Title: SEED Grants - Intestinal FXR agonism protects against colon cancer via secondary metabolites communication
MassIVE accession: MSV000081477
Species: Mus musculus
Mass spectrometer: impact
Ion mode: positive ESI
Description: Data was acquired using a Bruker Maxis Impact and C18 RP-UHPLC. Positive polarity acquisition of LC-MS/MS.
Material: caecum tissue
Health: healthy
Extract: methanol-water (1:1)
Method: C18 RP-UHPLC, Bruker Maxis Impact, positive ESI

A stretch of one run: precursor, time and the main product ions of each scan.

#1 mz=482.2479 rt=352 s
++++ (50-100%)	197.1151, 211.1315, 482.2456
++ (5-20%)	196.1074, 198.1183, 210.1250, 212.1340
+ (0-5%)	211.0924, 369.1917

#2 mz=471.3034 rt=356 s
++++ (50-100%)	197.1162
+++ (20-50%)	119.0846, 145.0990, 147.1153, 157.1000, 161.1319, 183.1035, 184.0706, 185.1281, 198.1216
++ (5-20%)	137.0937, 149.0984, 159.1120, 171.1146, 177.1603, 187.1465, 199.1450, 201.1609, 203.1401, 231.1345, 233.1501, 453.2903

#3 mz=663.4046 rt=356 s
++++ (50-100%)	369.1892
+++ (20-50%)	247.0822, 287.1131, 335.2143, 349.2303, 351.1808, 370.1898, 387.2007
++ (5-20%)	211.0582, 211.1306, 229.0686, 231.0832, 251.0891, 261.0966, 269.1013, 273.0964, 303.1035, 336.2157, 350.2318, 352.1839, 388.2034, 663.4044

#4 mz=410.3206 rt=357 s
++++ (50-100%)	357.2731
+++ (20-50%)	358.2761
++ (5-20%)	121.1005, 133.0995, 135.1147, 147.1142, 149.1303, 161.1305, 163.1453, 175.1447, 181.1197, 195.1352, 201.1605, 215.1759, 221.1510, 229.1915, 247.1659, 249.1797, 261.1804, 263.1970, 275.1947, 339.2622

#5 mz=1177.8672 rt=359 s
++++ (50-100%)	357.2731
+++ (20-50%)	358.2764
++ (5-20%)	339.2630, 375.2835, 785.5801, 786.5833
+ (0-5%)	359.2802, 376.2871, 767.5694

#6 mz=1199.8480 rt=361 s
++++ (50-100%)	415.2769
+++ (20-50%)	413.2600, 416.2802, 433.2838
++ (5-20%)	434.2883, 439.3485, 807.5579, 808.5651
+ (0-5%)	129.1001, 136.0757, 168.0602, 185.0932, 204.0806, 215.1344, 216.1366, 245.0709, 408.3085, 414.2633, 417.2805, 440.3532, 809.5657, 847.7795

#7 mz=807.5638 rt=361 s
++++ (50-100%)	413.2597, 415.2741
+++ (20-50%)	414.2633, 416.2796, 433.2875
++ (5-20%)	247.1634, 335.2153, 434.3033, 439.3541
+ (0-5%)	120.0785, 136.0735, 159.0876, 191.1787, 203.1729, 205.1902, 211.1256, 261.1781, 359.2104, 393.3503, 413.2006, 416.2220, 417.2837

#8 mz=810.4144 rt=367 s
++++ (50-100%)	205.1917, 439.3494
+++ (20-50%)	191.1765, 201.1591, 203.1759, 247.1644, 440.3509
++ (5-20%)	123.1147, 149.1305, 177.1641, 189.1601, 197.1134, 204.1783, 215.1724, 217.1913, 229.1196, 261.1834, 262.1835, 289.2082, 337.2285, 349.1994, 393.3460

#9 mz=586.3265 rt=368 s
++++ (50-100%)	252.2632
+++ (20-50%)	211.1305, 286.0609, 350.2396, 494.2781
++ (5-20%)	135.1156, 142.0263, 147.0602, 147.1173, 171.0021, 171.1138, 174.0546, 183.1011, 207.0009, 210.1239, 246.1571, 253.2683, 270.2761, 356.2556, 495.2914, 586.3337
+ (0-5%)	255.2011

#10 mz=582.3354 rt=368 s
++++ (50-100%)	146.0574
+++ (20-50%)	174.0539, 188.0683, 192.0627, 355.2558
++ (5-20%)	123.1144, 128.0472, 147.0630, 183.0966, 205.0944, 208.0564, 210.1232, 211.1313, 229.1746, 257.1888, 276.1862, 301.1744, 339.2624, 356.2623, 543.3604, 544.3654, 545.2767

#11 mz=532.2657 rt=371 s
++++ (50-100%)	211.1308
+++ (20-50%)	197.1165
++ (5-20%)	210.1257, 212.1337, 440.2748
+ (0-5%)	196.1060, 198.1203, 441.2761, 484.2605, 532.2679

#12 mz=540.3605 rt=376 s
++++ (50-100%)	120.0795, 166.0841, 339.2637, 504.3386
+++ (20-50%)	215.1770, 229.1554, 321.2547, 505.3421
++ (5-20%)	135.1153, 167.0866, 177.1254, 199.1445, 201.1626, 211.1448, 213.1619, 225.1620, 229.1941, 231.1708, 239.1756, 248.1247, 322.2543, 340.2655

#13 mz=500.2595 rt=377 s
++++ (50-100%)	213.1108
+++ (20-50%)	288.1567
++ (5-20%)	146.0574, 178.0871, 198.0882, 211.1305, 212.1064, 214.1145
+ (0-5%)	140.0685, 163.0709, 170.0964, 176.0683, 184.1132, 185.1178, 197.1145, 205.0504, 227.1273, 256.1306, 289.1588, 344.1476, 497.3321, 500.2583

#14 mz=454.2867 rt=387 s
++++ (50-100%)	313.2701
++ (5-20%)	155.0093, 173.1306, 183.0955, 187.1457, 233.1534, 282.2762, 314.2718
+ (0-5%)	105.0712, 109.0999, 119.0815, 123.0742, 145.1001, 147.1126, 175.1482, 177.1588, 191.1403, 197.1271, 239.2344, 257.1821, 283.2772, 393.3147

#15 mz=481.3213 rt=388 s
++++ (50-100%)	481.3196
+++ (20-50%)	211.1318
++ (5-20%)	119.0877, 140.0671, 149.0945, 163.1526, 171.1120, 183.1007, 184.0661, 184.1055, 197.1147, 206.0754, 242.2706, 266.1587, 394.2459, 479.3017
+ (0-5%)	105.0623, 153.0548, 217.0412, 324.2688, 333.3302, 339.1653

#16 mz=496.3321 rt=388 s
++++ (50-100%)	211.0950
+++ (20-50%)	184.0712
++ (5-20%)	183.1005, 197.1171, 210.0852, 211.1290, 212.0986, 299.2522, 479.3043, 496.3329
+ (0-5%)	95.0878, 123.1184, 131.0498, 147.1097, 166.0739, 180.0812, 182.0925, 191.0858, 239.0873, 276.2040, 313.2689, 493.3308

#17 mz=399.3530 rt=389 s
++++ (50-100%)	296.2904
++ (5-20%)	297.2941
+ (0-5%)	298.2941

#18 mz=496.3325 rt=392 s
++++ (50-100%)	184.0707
++ (5-20%)	104.1059, 124.9982, 185.0738, 496.3332
+ (0-5%)	86.0973, 313.2688, 478.3218

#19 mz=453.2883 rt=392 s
++++ (50-100%)	197.1165
+++ (20-50%)	211.1294, 453.2832
++ (5-20%)	95.0884, 121.0976, 133.0991, 145.1003, 147.1178, 155.0073, 175.1527, 183.1015, 187.1481, 189.1624, 189.1994, 196.1075, 201.1601, 217.1548, 335.1820, 353.1952, 355.2596, 366.2524, 441.2426

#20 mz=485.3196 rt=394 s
++++ (50-100%)	197.1160
+++ (20-50%)	145.0997, 187.1438, 211.1283
++ (5-20%)	105.0774, 143.0886, 159.1128, 161.1285, 173.1246, 184.0705, 185.1289, 189.1712, 196.1095, 198.1231, 199.1472, 201.1624, 215.1739, 233.1460, 313.2733, 439.3084, 449.2945, 483.3324

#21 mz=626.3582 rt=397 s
++++ (50-100%)	292.2964
+++ (20-50%)	286.0639, 293.2979, 390.2697, 534.3075
++ (5-20%)	109.0295, 171.0017, 207.0020, 232.0336, 243.0227, 268.0543, 310.3027, 516.2983, 535.3125, 623.0262, 626.3570
+ (0-5%)	127.0393, 184.0339, 250.0420, 311.3048, 391.2818, 517.3030

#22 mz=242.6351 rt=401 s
++++ (50-100%)	183.0997
+++ (20-50%)	197.1143
++ (5-20%)	118.0647, 131.0486, 168.0796, 181.0875, 182.0924, 184.1041, 196.1109, 198.1195
+ (0-5%)	103.0512, 106.0063, 141.0634, 146.0600, 154.0732, 155.0809, 156.0404, 158.0548, 166.0762, 169.0876, 177.0769, 188.0654

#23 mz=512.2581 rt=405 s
++++ (50-100%)	225.1102
+++ (20-50%)	184.0836
++ (5-20%)	224.1025, 226.1133
+ (0-5%)	185.0879, 197.1188, 211.0942

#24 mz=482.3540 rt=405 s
++++ (50-100%)	197.1156
+++ (20-50%)	184.0704
++ (5-20%)	104.1063, 124.9989, 196.1092, 198.1195, 313.2708, 482.3533
+ (0-5%)	86.0988, 95.0851, 146.0586, 155.0092, 182.0916, 183.0967, 188.0675, 211.1286, 240.0918, 480.3355

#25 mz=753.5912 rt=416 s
++++ (50-100%)	359.2925
+++ (20-50%)	319.2186
++ (5-20%)	123.1160, 135.1148, 149.1279, 161.1301, 191.1738, 209.1530, 211.1297, 231.2151, 245.1916, 249.1784, 341.2773, 350.1532, 361.2870, 368.3499, 397.2349, 405.2588, 454.2949, 455.3066, 456.2723, 647.9390

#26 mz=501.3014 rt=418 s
++++ (50-100%)	197.1148, 211.1310
++ (5-20%)	196.1086, 198.1187, 210.1246, 212.1349, 501.3010
+ (0-5%)	225.1459, 327.2845, 486.2806, 499.3466

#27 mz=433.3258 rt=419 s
++++ (50-100%)	255.2076, 273.2177
+++ (20-50%)	161.1307, 256.2112
++ (5-20%)	147.1162, 159.1142, 173.1298, 179.0355, 201.1605, 274.2198, 415.3136, 433.3226
+ (0-5%)	107.0834, 113.0595, 119.0832, 135.1139, 199.1415, 213.1601, 227.1751, 285.2549, 357.2705, 416.3178

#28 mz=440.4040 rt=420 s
++++ (50-100%)	283.2589, 340.3160
+++ (20-50%)	440.4044
++ (5-20%)	102.0908, 175.1474, 284.2621, 300.2840, 341.3217
+ (0-5%)	121.0989, 123.1142, 143.0890, 145.0978, 147.1193, 159.0748, 159.1154, 161.1316, 163.1096, 173.1287, 187.1451, 197.1133, 365.2851, 384.3415

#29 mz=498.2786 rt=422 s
++++ (50-100%)	211.1311
+++ (20-50%)	197.1156, 498.2789
++ (5-20%)	198.1194, 212.1345
+ (0-5%)	196.1093, 210.1256

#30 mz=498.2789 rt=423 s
++++ (50-100%)	211.1310
+++ (20-50%)	197.1155, 498.2787
++ (5-20%)	198.1193, 212.1347
+ (0-5%)	196.1090, 210.1246, 483.2562

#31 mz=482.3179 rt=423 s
++++ (50-100%)	341.3003
+++ (20-50%)	197.1155, 211.1285, 310.3069
++ (5-20%)	196.1102, 198.1146, 210.1260, 303.2799, 323.2490, 342.3074
+ (0-5%)	104.1035, 123.1140, 145.0964, 149.1211, 211.0964, 212.1380, 291.2750, 299.0056, 344.3141, 357.2528, 480.2450, 482.3209

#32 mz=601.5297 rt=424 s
++++ (50-100%)	247.2378, 265.2478, 283.2581
++ (5-20%)	121.0994, 125.0944, 135.1148, 139.1096, 149.1303, 153.1250, 163.1454, 167.1403, 177.1608, 181.1559, 185.1503, 191.1760, 195.1710, 199.1660, 209.1864, 213.1813, 248.2411, 266.2513, 284.2616

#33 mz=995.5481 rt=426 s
++++ (50-100%)	211.1302, 498.2775
+++ (20-50%)	499.2810
++ (5-20%)	210.1237, 212.1339, 497.2721
+ (0-5%)	500.2855

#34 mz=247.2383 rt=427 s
++++ (50-100%)	197.1152
++ (5-20%)	91.0533, 121.0984, 146.0572, 177.0768, 182.0913, 196.1103, 198.1189, 211.1294
+ (0-5%)	135.1154, 145.0528, 155.0889, 162.0502, 166.0786, 170.0928, 181.0848, 183.1044, 195.0983, 212.1393

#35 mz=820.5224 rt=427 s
++++ (50-100%)	520.2609
+++ (20-50%)	211.1308, 521.2635
++ (5-20%)	498.2787, 519.2518
+ (0-5%)	210.1267, 212.1339, 323.2522, 499.2867, 522.2659

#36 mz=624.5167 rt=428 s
++++ (50-100%)	323.2510
+++ (20-50%)	324.2542, 622.0203
+ (0-5%)	325.2566, 539.9996

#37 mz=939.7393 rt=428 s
++++ (50-100%)	639.4772
+++ (20-50%)	357.2264, 375.2357, 640.4814
++ (5-20%)	339.2167, 358.2286, 376.2387, 641.4817
+ (0-5%)	479.3106, 480.3076

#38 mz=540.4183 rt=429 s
++++ (50-100%)	283.2594, 340.3157
++ (5-20%)	102.0914, 123.1146, 284.2620, 341.3206, 366.3324, 540.4192
+ (0-5%)	95.0847, 210.1202, 211.1348, 285.2608, 300.2868, 342.3224

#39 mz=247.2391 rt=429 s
++++ (50-100%)	197.1165
++ (5-20%)	131.0703, 133.9725, 135.1152, 174.9823, 182.0948, 195.1048, 196.1102, 198.1170, 211.1292, 212.1346, 216.0955
+ (0-5%)	107.0825, 121.0859, 122.0577, 134.9970, 149.0713, 177.0790, 189.0984, 214.1219

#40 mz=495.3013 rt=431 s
++++ (50-100%)	211.1311
+++ (20-50%)	197.1159
++ (5-20%)	196.1086, 210.1248
+ (0-5%)	198.1201, 212.1344, 483.2578

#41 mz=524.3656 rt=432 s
++++ (50-100%)	184.0709
++ (5-20%)	104.1072, 524.3624
+ (0-5%)	124.9981, 185.0737, 258.1044, 341.2993, 506.3490

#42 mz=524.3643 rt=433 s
++++ (50-100%)	184.0707
++ (5-20%)	104.1065, 341.2997, 524.3589
+ (0-5%)	86.0966, 124.9999, 185.0761, 258.1078, 342.3000, 506.3520

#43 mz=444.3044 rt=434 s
++++ (50-100%)	136.0739, 165.0529
+++ (20-50%)	182.0790
++ (5-20%)	119.0475, 123.0428, 137.0771, 147.0412, 166.0560
+ (0-5%)	91.0556, 133.0998, 148.0436, 149.0943, 183.0827, 263.2328

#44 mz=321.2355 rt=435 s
++++ (50-100%)	321.2367
++ (5-20%)	126.0529, 193.1232
+ (0-5%)	77.0379, 94.9382, 109.1008, 121.0627, 135.0792, 141.0262, 146.1209, 150.1046, 152.0876, 157.0711, 184.1010, 193.1615, 207.1717, 217.1070, 218.1085, 220.1383, 235.1693, 237.0137, 263.1494

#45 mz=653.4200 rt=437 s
++++ (50-100%)	353.2629, 357.2379, 371.1825
+++ (20-50%)	321.2365, 354.2634, 355.1787, 372.1909, 373.1866, 391.1905
++ (5-20%)	123.1174, 190.9948, 203.0189, 215.0567, 216.0608, 273.0761, 353.1732, 354.1758, 358.2314, 369.1697, 370.1874, 543.1802, 653.4145

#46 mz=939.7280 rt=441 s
++++ (50-100%)	481.3592
+++ (20-50%)	482.3636
++ (5-20%)	499.3677
+ (0-5%)	483.3634, 708.0391

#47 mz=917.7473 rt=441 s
++++ (50-100%)	423.3573, 441.3655
+++ (20-50%)	203.1766, 424.3637, 442.3679
++ (5-20%)	161.1300, 163.1473, 175.1464, 189.1604, 193.1562, 195.1759, 201.1584, 207.1714, 215.1752, 217.1894, 219.1711, 221.1871, 233.1857, 247.2038, 261.2157, 383.3280, 405.3493

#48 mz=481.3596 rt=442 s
++++ (50-100%)	481.3599
+++ (20-50%)	203.1771
++ (5-20%)	98.9851, 109.1036, 121.0998, 123.1130, 147.1136, 155.0085, 159.1121, 163.1445, 175.1440, 189.1627, 199.1429, 204.1811, 211.1310, 219.1722, 227.1753, 229.0424, 229.1897, 383.3270, 423.3529, 441.3650

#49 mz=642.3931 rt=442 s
++++ (50-100%)	211.1321, 333.2343
++ (5-20%)	197.1138, 212.1369, 214.1413, 334.2397
+ (0-5%)	77.0383, 133.1014, 151.1079, 210.1217, 211.2705, 241.1262, 273.2551, 277.2136, 285.1640, 335.2419, 349.0742, 430.2256, 574.0052, 616.3666, 627.4202, 640.3225

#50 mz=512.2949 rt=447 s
++++ (50-100%)	211.1313
+++ (20-50%)	197.1161, 512.2954
++ (5-20%)	210.1243, 212.1347, 239.1631
+ (0-5%)	184.0705, 196.1081, 198.1190

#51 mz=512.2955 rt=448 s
++++ (50-100%)	211.1314
+++ (20-50%)	197.1164, 512.2971
++ (5-20%)	184.0715, 210.1246, 212.1339, 341.3027
+ (0-5%)	104.1078, 196.1075, 198.1188, 239.1618, 510.3835

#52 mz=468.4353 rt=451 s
++++ (50-100%)	311.2895, 368.3482
+++ (20-50%)	369.3506, 468.4325
++ (5-20%)	102.0884, 312.2915, 328.3172, 370.3571, 465.3250, 466.3338
+ (0-5%)	123.1159, 124.1215, 145.1016, 149.1354, 173.1350, 182.0749, 197.1150, 205.1569, 329.3179, 407.3283, 408.3274, 412.3693

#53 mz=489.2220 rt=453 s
++++ (50-100%)	105.0698
++ (5-20%)	85.0272, 93.0676, 103.0574, 106.0778, 109.1042, 119.0507, 121.1005, 142.0734, 147.1045, 163.0560, 173.1351, 183.1009, 197.1168, 205.1209, 243.0831, 249.1056, 252.0788, 293.1834, 331.2229, 486.3218, 487.3565

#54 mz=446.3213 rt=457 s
++++ (50-100%)	136.0741, 165.0528
+++ (20-50%)	182.0795
++ (5-20%)	119.0486, 123.0423, 137.0764, 147.0419, 166.0553
+ (0-5%)	91.0546, 95.0862, 136.1196, 148.0495, 151.0741, 183.0842, 191.1038

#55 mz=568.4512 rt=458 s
++++ (50-100%)	368.3477
+++ (20-50%)	311.2922, 369.3512, 568.4465
++ (5-20%)	102.0919, 123.1155, 312.2949, 394.3622
+ (0-5%)	211.1295, 328.3186

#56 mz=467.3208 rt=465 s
++++ (50-100%)	188.0691
+++ (20-50%)	159.0898
++ (5-20%)	118.0691, 126.0153, 130.0638, 133.0842, 133.9855, 135.1144, 144.0864, 146.0604, 173.0070, 174.9886, 176.0666, 181.1030, 189.0730, 191.0240, 197.1143, 311.1862, 315.2344, 383.2194, 385.0779, 465.3294

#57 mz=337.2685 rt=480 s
++++ (50-100%)	140.9824, 174.9891, 185.0105, 189.0043, 337.2677
+++ (20-50%)	128.9816, 142.9798, 143.0003, 146.9956, 153.0195, 154.9982, 157.0111, 158.9941, 161.0104, 163.0042, 165.0009, 167.0034, 169.0134, 170.9931, 191.0055, 201.0039, 203.0198

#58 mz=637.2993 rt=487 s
++++ (50-100%)	581.2374
+++ (20-50%)	337.0210, 393.0828, 525.1757, 582.2410, 637.2994
++ (5-20%)	147.1153, 394.0868, 469.1140, 526.1782
+ (0-5%)	239.0457, 295.1071, 338.0232, 583.2404

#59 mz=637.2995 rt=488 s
++++ (50-100%)	581.2369
+++ (20-50%)	337.0209, 393.0831, 525.1761, 582.2404, 637.2978
++ (5-20%)	147.1160, 239.0451, 394.0858, 469.1149, 526.1785, 583.2454
+ (0-5%)	189.1621, 295.1070, 338.0229, 355.0311, 470.1154

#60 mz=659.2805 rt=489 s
++++ (50-100%)	659.2786
++ (5-20%)	122.1030, 123.1160, 147.1142, 149.1022, 175.1523, 229.1964, 326.1810, 345.2043, 351.2165, 364.2198, 392.3099, 582.2399, 583.2452
+ (0-5%)	136.0779, 275.2129, 315.2290, 349.1740, 363.2131, 455.3087, 514.2244, 657.4626

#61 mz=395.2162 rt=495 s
++++ (50-100%)	174.9886, 189.0031
+++ (20-50%)	116.9814, 130.9978, 148.9612, 170.9938, 173.0095, 176.9836, 177.0041, 203.0205
++ (5-20%)	116.9744, 139.0056, 140.9843, 142.9976, 149.0092, 157.0127, 158.9943, 172.9882, 181.0519, 190.9989, 199.0244, 367.1986

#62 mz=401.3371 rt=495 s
++++ (50-100%)	137.0590
+++ (20-50%)	177.0890
++ (5-20%)	138.0619, 149.0936, 163.0748, 191.1044
+ (0-5%)	109.0645, 121.0627, 144.9773, 151.0733, 165.0942, 178.0923, 178.9821, 192.1081, 193.0080, 296.2939

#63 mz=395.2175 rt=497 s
++++ (50-100%)	174.9890, 189.0045
+++ (20-50%)	130.9994, 148.9622, 167.0361, 170.9927, 173.0066, 176.9833, 177.0053, 181.0487, 185.0093, 191.0013, 203.0195, 367.1994
++ (5-20%)	116.9861, 118.9682, 140.9818, 150.9571, 157.0153, 158.9963, 199.0232, 209.0836
